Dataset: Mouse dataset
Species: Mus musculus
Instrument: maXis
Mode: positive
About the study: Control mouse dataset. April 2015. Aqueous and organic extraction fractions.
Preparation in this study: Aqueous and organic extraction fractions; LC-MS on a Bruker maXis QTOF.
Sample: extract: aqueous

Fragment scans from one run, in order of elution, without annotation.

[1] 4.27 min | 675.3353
# mass  I(rel)
120.082  21
129.102  100
136.073  32
155.120  21
185.125  21
213.088  50
213.125  24
214.149  27
215.139  23
226.121  49
227.117  22
229.154  28
231.099  20
244.126  31
298.119  26
311.161  20
315.163  20
355.159  22
363.127  22
415.158  20
514.773  51
515.293  34
524.262  21
531.273  23
578.296  22
638.305  27
642.325  21
675.330  35

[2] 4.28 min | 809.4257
# mass  I(rel)
110.071  58
129.102  20
181.096  29
187.104  28
200.106  28
200.135  20
207.065  23
215.141  24
227.094  24
228.130  22
229.115  27
244.089  25
247.112  20
329.187  24
357.173  31
513.262  23
562.301  28
588.296  20
636.309  25
665.851  21
678.328  20
687.335  27
707.886  23
752.884  27
806.402  29
807.428  26
807.908  37
809.427  100

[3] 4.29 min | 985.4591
# mass  I(rel)
155.077  12
240.131  7
269.113  9
302.149  14
315.165  8
319.175  9
363.166  9
389.184  14
390.182  13
410.208  7
416.198  10
476.212  8
570.255  100
571.257  30
572.261  8
603.272  7
657.283  28
658.288  17
681.327  10
699.340  13
717.355  27
718.370  8
733.903  7
786.367  9
804.383  13
968.440  7
982.474  9
985.462  59

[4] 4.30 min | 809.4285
# mass  I(rel)
110.071  56
156.078  44
171.110  32
187.106  83
197.126  39
201.119  29
204.081  27
209.086  31
215.145  33
233.125  31
235.114  36
313.183  30
375.168  29
400.185  27
406.701  44
443.278  56
501.246  48
540.273  29
574.288  28
579.313  33
588.300  43
599.548  34
650.257  27
734.872  29
741.399  29
743.897  33
807.411  38
809.429  100

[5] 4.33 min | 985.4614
# mass  I(rel)
217.087  20
229.146  18
235.107  26
312.189  20
342.181  22
371.165  18
380.195  23
389.187  23
390.180  26
398.188  20
416.187  20
501.286  18
529.343  18
565.292  21
570.254  100
571.260  67
572.272  21
600.268  18
628.336  18
699.346  19
718.364  18
730.325  18
732.680  17
752.257  17
804.387  18
839.774  17
932.118  18
985.459  57

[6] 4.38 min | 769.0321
# mass  I(rel)
110.070  15
120.079  22
129.065  10
133.062  31
145.065  15
171.078  13
185.054  12
189.072  12
203.066  12
216.098  15
217.088  11
220.088  22
231.118  11
235.107  100
236.108  22
243.147  11
259.102  16
263.101  27
264.105  12
277.116  15
311.141  11
318.146  13
341.105  11
355.193  10
474.212  11
488.221  11
545.245  12
718.665  10

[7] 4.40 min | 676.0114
# mass  I(rel)
110.071  81
129.101  32
183.150  26
187.142  31
199.177  21
215.139  23
223.154  96
229.113  37
230.109  27
233.146  49
244.091  26
251.149  96
252.155  34
286.175  20
343.200  31
371.193  19
396.202  24
397.205  20
414.218  28
454.264  20
529.237  100
530.237  30
541.341  21
542.316  23
579.303  21
626.310  32
632.312  30
635.317  36

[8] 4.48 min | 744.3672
# mass  I(rel)
104.052  37
120.085  35
129.103  100
159.112  25
173.124  35
185.123  23
185.166  22
186.126  22
203.104  24
227.097  24
240.133  32
244.089  26
247.076  26
247.121  22
258.100  34
258.126  24
260.090  51
283.176  33
328.198  24
331.121  23
357.134  32
402.160  33
428.225  27
528.734  23
529.278  69
558.279  38
600.250  24
744.371  41

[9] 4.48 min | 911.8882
# mass  I(rel)
103.055  28
120.079  49
212.103  26
229.122  29
276.109  33
288.144  31
327.127  25
327.161  23
345.126  24
346.128  27
426.193  37
451.216  24
482.213  27
492.180  27
503.201  24
507.222  24
510.201  25
511.253  24
527.222  25
529.259  100
530.270  25
547.202  24
628.353  27
638.262  49
703.998  27
718.304  29
803.429  29
909.784  32

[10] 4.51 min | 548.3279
# mass  I(rel)
110.069  35
120.078  37
129.103  100
143.118  32
155.086  22
171.108  26
181.094  19
200.139  31
201.120  24
213.124  20
226.123  26
226.155  33
229.116  23
229.159  32
240.133  20
263.137  23
269.162  24
276.149  31
284.126  45
311.171  20
328.189  30
361.207  22
379.122  24
393.146  19
410.229  24
449.261  21
541.354  20
542.353  27

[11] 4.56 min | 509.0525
# mass  I(rel)
120.082  56
129.102  100
130.086  25
136.075  30
141.100  34
143.117  89
155.081  32
171.112  49
189.156  18
191.073  22
200.140  29
201.121  25
208.105  18
224.103  20
226.153  64
229.118  38
230.114  22
266.109  24
270.184  18
271.183  19
284.122  80
331.080  41
339.234  19
359.267  38
369.214  18
398.174  24
463.299  43
488.303  56

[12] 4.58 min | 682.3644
# mass  I(rel)
129.105  49
143.115  20
159.084  19
171.078  19
173.127  61
186.121  22
187.070  18
187.141  21
197.129  17
201.122  49
202.079  24
207.110  21
213.083  26
226.159  23
229.118  24
230.116  17
243.133  20
259.087  24
349.204  22
358.154  26
359.186  20
385.229  19
398.201  18
413.231  17
530.252  19
618.326  20
622.026  100
678.732  24

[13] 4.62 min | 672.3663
# mass  I(rel)
110.072  24
120.081  32
129.101  21
145.054  21
157.065  24
169.133  57
171.108  27
173.127  100
183.148  77
197.131  24
201.121  88
211.143  39
224.101  31
242.150  22
243.137  22
254.110  22
258.144  81
271.149  26
272.169  41
298.172  35
300.151  32
355.186  21
402.211  26
433.171  21
500.286  70
500.792  46
615.362  49
672.373  24

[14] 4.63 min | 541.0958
# mass  I(rel)
110.071  62
111.072  17
120.079  100
121.083  18
126.054  19
129.102  27
136.077  15
140.082  20
143.120  17
156.078  28
159.093  19
169.056  15
169.095  18
175.073  16
177.099  17
183.147  39
201.121  27
223.158  23
233.145  21
236.063  16
251.145  15
293.039  72
361.007  15
362.190  16
391.205  15
455.083  16
510.285  16
541.094  36

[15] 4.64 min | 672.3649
# mass  I(rel)
110.071  35
120.082  31
129.101  69
167.081  24
169.133  26
173.126  100
183.147  60
187.073  26
195.088  27
199.180  33
201.122  77
211.146  45
224.102  37
227.103  39
227.172  31
244.129  40
258.142  39
266.133  29
272.167  56
280.167  25
284.133  27
284.161  25
297.164  26
300.152  25
317.177  35
345.177  25
615.350  52
656.338  26

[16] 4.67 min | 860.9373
# mass  I(rel)
136.076  26
155.078  9
182.078  20
195.082  7
200.148  8
201.122  9
213.087  7
215.130  8
226.117  9
227.107  8
228.133  10
270.155  8
279.132  100
280.134  15
281.138  10
298.135  8
312.152  7
326.152  8
385.172  8
390.172  7
408.171  11
411.227  7
467.259  8
493.277  8
622.038  10
747.281  8
840.419  7
857.423  11

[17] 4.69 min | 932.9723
# mass  I(rel)
120.079  33
167.077  26
169.097  34
224.139  26
228.130  26
245.083  25
311.138  30
328.114  35
340.149  34
431.222  25
445.115  29
447.219  30
546.259  29
647.317  30
689.370  30
755.385  100
755.883  36
756.390  29
759.863  32
835.440  25
839.933  34
840.418  26
874.472  25
916.434  26
923.948  39
924.460  30
924.952  26
932.968  40

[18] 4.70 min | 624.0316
# mass  I(rel)
477.989  5
540.006  13
558.014  5
622.028  100

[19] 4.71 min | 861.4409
# mass  I(rel)
129.101  42
136.077  24
167.083  28
182.086  32
198.114  22
209.091  29
242.149  28
243.133  23
244.123  23
279.135  100
280.129  36
281.133  23
309.163  21
394.205  23
397.165  21
412.217  20
454.095  19
474.186  20
486.214  27
487.248  20
510.767  19
577.764  31
616.275  20
627.308  20
682.032  19
684.378  24
703.050  20
801.442  20

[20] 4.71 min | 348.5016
# mass  I(rel)
107.051  9
120.082  13
122.060  8
124.082  12
129.100  9
130.104  8
137.069  8
148.089  9
150.096  9
153.013  21
177.057  8
186.080  8
188.078  8
189.079  8
200.004  10
203.021  9
215.075  9
228.971  8
238.956  9
242.984  9
243.067  15
253.035  8
271.061  100
272.068  12
272.167  9
276.148  9
290.131  10
336.667  11

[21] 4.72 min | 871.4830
# mass  I(rel)
132.080  22
136.077  21
171.115  18
201.123  31
229.154  50
243.108  100
279.132  24
312.128  52
316.187  25
330.133  53
357.177  18
397.208  19
408.197  19
425.216  52
426.215  30
443.229  31
556.309  48
557.307  26
564.268  18
608.307  18
625.338  50
626.319  22
643.341  68
644.337  32
651.349  21
651.849  19
869.087  19
871.490  71

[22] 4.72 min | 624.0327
# mass  I(rel)
477.988  5
540.005  11
558.015  4
622.029  100

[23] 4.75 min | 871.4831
# mass  I(rel)
201.121  30
226.080  21
229.153  36
243.108  100
312.129  87
313.128  30
316.184  21
330.142  66
331.140  33
425.214  68
426.215  40
443.224  74
444.224  33
511.296  21
512.251  26
532.300  25
556.302  46
557.303  22
609.307  23
625.320  34
625.331  24
626.331  36
643.334  82
644.346  36
645.342  25
651.343  52
724.345  21
871.487  69

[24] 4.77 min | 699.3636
# mass  I(rel)
129.101  40
131.122  34
148.003  40
155.081  31
157.061  41
157.134  42
173.092  37
173.126  41
181.094  40
185.092  35
185.164  62
186.169  40
213.160  100
227.098  34
240.131  32
242.146  57
257.125  33
260.124  64
323.165  31
340.196  33
342.194  35
355.168  44
371.191  34
445.203  40
502.266  54
520.268  42
538.280  58
600.325  40

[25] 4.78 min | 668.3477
# mass  I(rel)
110.069  19
126.056  19
129.101  15
136.071  16
143.114  15
159.093  15
167.077  18
167.114  16
171.111  19
182.084  18
183.108  19
187.107  18
187.145  16
200.140  100
212.127  17
217.135  17
226.156  16
228.095  17
242.144  21
263.138  22
285.148  17
312.147  16
318.128  16
413.690  18
444.216  17
521.174  16
622.023  45
663.350  16

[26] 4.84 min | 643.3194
# mass  I(rel)
101.069  53
110.070  60
120.081  100
129.102  83
136.072  60
173.131  76
174.130  58
177.098  55
182.077  62
201.121  81
205.099  77
214.153  55
216.095  56
235.100  88
239.081  55
242.183  54
245.077  52
249.166  55
313.174  52
342.211  69
343.700  54
394.168  62
409.192  66
487.703  56
553.258  67
564.285  57
576.259  69
618.325  52

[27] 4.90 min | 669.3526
# mass  I(rel)
120.080  45
157.095  20
167.081  21
169.098  23
183.151  20
184.112  23
185.124  32
197.123  25
199.179  20
201.126  35
215.137  25
225.133  36
226.149  24
229.116  50
242.149  21
243.128  25
263.139  52
264.134  30
312.159  20
363.196  20
371.194  30
417.167  20
485.244  25
600.328  25
607.332  21
609.278  22
622.028  100
623.029  21

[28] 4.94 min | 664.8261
# mass  I(rel)
110.072  34
120.082  33
129.103  25
171.112  23
174.059  23
177.101  59
185.090  33
201.099  20
201.121  20
205.097  31
217.080  23
229.117  51
242.156  21
255.141  23
262.126  23
288.129  23
288.206  21
306.145  28
318.125  34
330.173  22
389.185  21
459.205  23
490.255  20
514.254  22
536.252  22
547.284  54
608.301  23
622.031  100

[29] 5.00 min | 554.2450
# mass  I(rel)
110.071  2
120.079  2
141.099  2
156.079  2
215.137  2
222.118  1
225.097  1
245.133  1
266.166  1
374.251  1
474.194  2
494.228  1
500.210  5
507.238  2
512.266  2
518.220  21
518.755  1
519.226  6
520.221  3
521.225  1
524.224  2
527.244  2
534.196  2
536.233  28
537.237  9
538.235  4
545.731  3
554.244  100

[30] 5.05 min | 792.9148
# mass  I(rel)
126.020  41
159.113  13
175.109  10
208.061  11
211.146  10
319.243  10
337.251  50
338.255  15
355.264  20
356.264  15
462.264  90
463.269  34
464.270  15
480.271  100
481.279  34
482.276  14
498.287  12
500.212  64
501.214  16
502.251  17
518.220  38
519.226  28
520.241  16
536.230  48
537.235  26
538.279  31
539.283  15
643.232  11

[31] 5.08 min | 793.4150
# mass  I(rel)
126.021  50
148.002  10
159.115  10
208.062  7
241.188  8
288.124  7
315.146  7
337.252  34
338.253  8
355.261  27
462.263  60
463.267  15
464.266  12
480.277  100
481.280  23
484.252  12
500.211  49
501.216  12
502.256  15
503.265  11
518.220  39
519.225  19
520.266  9
536.236  20
537.237  22
538.281  27
539.278  10
643.232  7

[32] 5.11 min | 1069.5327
# mass  I(rel)
126.025  17
337.252  21
462.263  45
480.274  57
481.282  25
500.208  100
501.213  34
518.220  88
519.229  42
536.238  26
538.278  59
539.287  28
748.854  17
776.361  19
811.882  25
812.894  17
823.876  18
979.481  36
980.474  35
997.485  92
998.495  71
999.495  24
1015.492  35
1016.499  44
1017.490  21
1033.509  25
1034.523  18
1069.533  18

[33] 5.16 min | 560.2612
# mass  I(rel)
117.066  8
129.102  8
133.099  8
187.141  13
201.128  11
215.136  16
243.130  11
314.205  9
337.259  8
338.259  9
462.260  7
481.228  8
506.239  8
507.225  8
512.243  10
518.220  9
522.223  11
524.233  14
525.259  9
536.230  13
539.228  8
541.237  10
542.258  8
552.214  10
554.229  13
557.247  12
558.243  29
560.263  100

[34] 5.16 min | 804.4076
# mass  I(rel)
126.020  38
147.115  17
148.002  19
156.072  19
187.147  19
197.137  20
213.122  20
337.245  30
355.265  24
462.264  76
463.270  17
480.272  100
481.273  25
482.275  18
484.262  17
500.216  27
502.258  39
516.208  20
517.208  21
518.193  23
518.212  22
519.232  19
520.177  25
520.266  21
536.202  17
536.255  22
538.271  20
560.261  29

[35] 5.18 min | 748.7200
# mass  I(rel)
129.101  16
157.096  14
159.089  14
185.091  23
185.163  100
186.167  12
195.078  12
211.145  12
213.158  51
214.164  15
215.138  24
216.152  12
230.110  24
242.107  14
242.148  38
243.139  22
258.104  21
281.221  15
326.169  16
355.225  13
358.166  24
371.190  35
407.189  50
484.273  20
518.256  13
552.217  12
562.764  12
746.373  31

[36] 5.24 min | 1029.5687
# mass  I(rel)
126.021  14
335.234  13
337.252  7
353.244  11
355.266  10
371.257  4
460.248  13
462.263  35
463.269  8
478.261  47
479.262  16
480.276  89
481.277  21
482.272  4
496.271  100
497.273  32
498.284  18
499.285  6
514.280  31
515.287  11
516.289  9

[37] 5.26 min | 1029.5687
# mass  I(rel)
126.020  20
208.062  4
335.235  14
337.251  8
353.247  12
355.260  13
460.249  19
461.250  7
462.264  47
463.268  8
464.266  7
478.261  40
479.267  17
480.276  100
481.277  27
482.275  10
496.271  100
497.274  35
498.277  21
499.288  12
514.281  37
515.284  18
516.291  5
516.298  10
1029.565  7

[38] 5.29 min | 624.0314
# mass  I(rel)
477.988  6
540.004  12
558.016  4
622.029  100

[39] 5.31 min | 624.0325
# mass  I(rel)
477.988  5
540.005  13
558.016  5
622.029  100

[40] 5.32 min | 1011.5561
# mass  I(rel)
126.021  26
183.152  9
288.136  13
335.232  14
341.217  11
353.247  23
450.263  13
460.252  11
461.249  13
462.270  38
464.259  22
478.262  56
479.261  24
480.276  47
481.283  14
496.273  100
497.272  42
498.278  20
499.293  10
500.252  11
514.281  13
519.249  9
757.385  9
829.343  10
845.910  10
884.514  9
886.533  16
914.851  9

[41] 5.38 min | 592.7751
# mass  I(rel)
110.073  16
129.105  15
167.081  18
173.127  29
183.120  23
201.123  18
243.081  14
337.251  24
343.169  16
344.174  14
355.157  16
380.211  16
434.937  14
467.226  15
478.253  21
524.262  17
534.219  21
535.210  16
536.231  19
546.246  18
552.228  100
553.230  36
554.247  75
555.243  20
570.237  66
572.255  31
573.267  23
578.342  14

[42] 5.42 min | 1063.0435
# mass  I(rel)
120.080  36
171.115  21
247.143  24
273.156  30
310.137  21
318.180  100
319.182  36
362.169  40
417.247  20
457.239  23
528.262  21
532.272  37
533.272  31
546.282  30
547.290  19
560.262  22
617.359  25
627.329  32
645.358  51
675.332  20
676.324  20
676.359  24
774.399  63
775.397  27
1053.506  27
1054.469  26
1054.532  30
1063.050  36

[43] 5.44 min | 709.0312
# mass  I(rel)
110.070  26
120.081  100
129.104  38
136.077  28
143.116  71
169.133  31
171.111  49
181.102  30
185.158  28
186.119  31
209.095  33
212.102  41
219.144  62
229.117  35
244.163  41
245.079  32
258.082  30
298.180  53
299.202  40
318.185  32
358.158  34
362.167  53
425.260  27
442.226  27
449.206  31
547.351  35
658.346  28
696.362  33

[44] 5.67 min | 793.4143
# mass  I(rel)
126.019  5
148.005  4
199.146  6
209.132  7
227.140  6
227.177  7
319.237  6
337.251  28
338.255  9
462.265  100
463.269  35
464.260  6
480.276  22
481.280  6
484.251  5
498.290  8
500.213  40
501.213  11
502.213  8
502.258  5
518.221  13
520.268  8
536.236  6
538.278  17
539.280  5
554.244  12
555.244  5
560.263  11

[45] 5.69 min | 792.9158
# mass  I(rel)
208.064  8
209.128  7
213.165  7
227.139  11
295.239  6
319.242  15
337.250  44
338.256  9
462.264  100
463.268  36
464.267  16
480.273  25
481.278  9
484.247  6
498.281  9
500.212  46
501.216  13
502.218  6
502.253  6
518.227  14
519.225  6
520.267  7
536.228  8
538.278  22
539.281  8
554.241  16
560.257  6
561.259  6

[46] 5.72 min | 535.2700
# mass  I(rel)
126.020  15
148.003  85
199.146  11
208.064  14
209.132  8
213.163  8
223.140  6
227.141  15
319.241  13
320.244  7
337.251  48
338.251  17
359.230  10
377.241  10
395.254  33
413.262  35
462.266  100
463.270  27
464.269  9
480.276  7
484.245  54
500.210  37
501.213  17
502.256  57
503.258  7
518.223  27
519.222  8
520.264  28

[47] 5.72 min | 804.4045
# mass  I(rel)
227.139  8
337.248  36
338.254  15
462.263  100
463.269  34
480.275  18
481.275  16
482.273  8
498.285  17
499.284  8
500.211  11
502.255  15
516.175  7
518.184  11
520.192  12
520.254  8
520.280  9
534.196  16
536.199  10
538.191  11
538.290  15
539.268  9
554.244  9
555.253  8
556.200  8
560.258  23
561.263  9
751.354  8

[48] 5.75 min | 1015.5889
# mass  I(rel)
209.137  6
228.140  6
274.110  6
319.240  10
337.250  20
338.254  8
462.265  100
463.264  37
464.265  17
465.269  8
480.275  41
481.278  20
482.279  7
496.268  8
498.285  39
499.294  11
500.299  8
503.262  7
516.293  23
517.300  8
555.248  6
560.246  7
599.352  6
699.438  6
700.386  6
700.702  6
983.899  7
989.513  8

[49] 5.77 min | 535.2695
# mass  I(rel)
126.021  18
148.003  69
199.145  7
209.131  10
213.162  10
227.141  14
285.075  8
319.238  17
337.252  47
338.258  16
359.231  14
377.238  16
395.254  43
411.254  11
413.264  43
414.274  10
462.264  100
463.268  33
464.267  14
480.275  10
484.247  77
485.250  9
500.214  49
501.210  18
502.259  51
518.221  27
519.226  10
520.264  29

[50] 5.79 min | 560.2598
# mass  I(rel)
337.253  14
428.148  4
446.270  5
462.255  4
504.215  7
505.223  4
506.230  25
507.238  11
508.214  6
514.167  4
516.186  5
517.171  6
518.220  4
519.217  4
522.231  4
524.236  14
525.244  6
534.198  5
536.229  5
537.204  5
538.237  4
539.228  4
553.224  4
554.242  30
555.251  7
557.250  10
558.238  12
560.262  100

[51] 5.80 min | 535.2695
# mass  I(rel)
126.020  16
148.004  100
199.147  10
208.066  21
209.133  10
227.143  15
285.073  10
319.240  21
337.250  64
338.255  10
359.233  25
377.249  13
395.254  62
411.246  10
413.266  63
462.263  93
463.268  29
464.265  13
480.273  24
484.248  82
485.240  13
500.215  41
501.215  10
502.257  54
503.262  10
518.229  33
519.226  10
520.268  36
